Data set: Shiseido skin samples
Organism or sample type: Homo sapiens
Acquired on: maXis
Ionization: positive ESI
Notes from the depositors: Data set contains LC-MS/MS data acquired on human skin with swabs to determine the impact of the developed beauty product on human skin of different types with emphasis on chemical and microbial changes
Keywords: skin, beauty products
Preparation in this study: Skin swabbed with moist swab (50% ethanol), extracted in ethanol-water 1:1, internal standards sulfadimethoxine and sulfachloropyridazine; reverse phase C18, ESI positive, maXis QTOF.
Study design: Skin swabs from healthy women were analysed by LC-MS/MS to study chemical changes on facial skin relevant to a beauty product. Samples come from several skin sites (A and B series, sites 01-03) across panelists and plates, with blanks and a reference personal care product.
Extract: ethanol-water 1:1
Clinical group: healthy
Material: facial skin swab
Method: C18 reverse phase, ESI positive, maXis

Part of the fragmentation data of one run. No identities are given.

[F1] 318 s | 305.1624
++++ [>50%]:
189.0472 215.9202 267.1565 268.3012 303.3098
+++ [15-50%]:
293.2093 303.2318

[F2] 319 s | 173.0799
++++ [>50%]:
173.0789
+++ [15-50%]:
130.0384 133.9785
++ [4-15%]:
125.9826

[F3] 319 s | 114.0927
++++ [>50%]:
114.0909
++ [4-15%]:
106.4934

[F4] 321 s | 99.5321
++++ [>50%]:
88.0221 97.0097
+++ [15-50%]:
90.0190

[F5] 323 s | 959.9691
++++ [>50%]:
959.9656
++ [4-15%]:
100.9551 472.4400 552.2046 728.6049 772.0057 831.1301 845.1593 922.0699 958.0306

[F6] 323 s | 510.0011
++++ [>50%]:
498.4911 507.4971
+++ [15-50%]:
142.0318 368.9293 387.8836 394.1168 452.7802 483.0798 500.4915 507.9965

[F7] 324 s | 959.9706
++++ [>50%]:
959.9664
++ [4-15%]:
428.0291 610.6708 666.7209 675.8079 756.1369 764.8095 827.6396 829.6550 830.5984

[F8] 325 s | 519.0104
++++ [>50%]:
498.4980 507.4989
+++ [15-50%]:
101.0323 229.9225 268.9391 292.9040 321.0618 379.8172 450.8105 507.9917

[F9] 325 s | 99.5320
++++ [>50%]:
79.0191 88.0261 90.5272 99.5314

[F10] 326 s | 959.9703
++++ [>50%]:
959.9593
+++ [15-50%]:
707.2019 742.6075 776.8295
++ [4-15%]:
470.7552 580.3021 684.3378 772.7920 777.2961 931.6624

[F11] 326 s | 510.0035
++++ [>50%]:
507.5028
+++ [15-50%]:
187.0543 233.0758 321.9293 380.3733 489.5912 490.9673 498.4899 506.8164 507.9929

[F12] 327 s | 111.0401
++++ [>50%]:
79.0208 88.0237 97.0266 100.0340 109.0190
+++ [15-50%]:
102.0363
++ [4-15%]:
74.9282
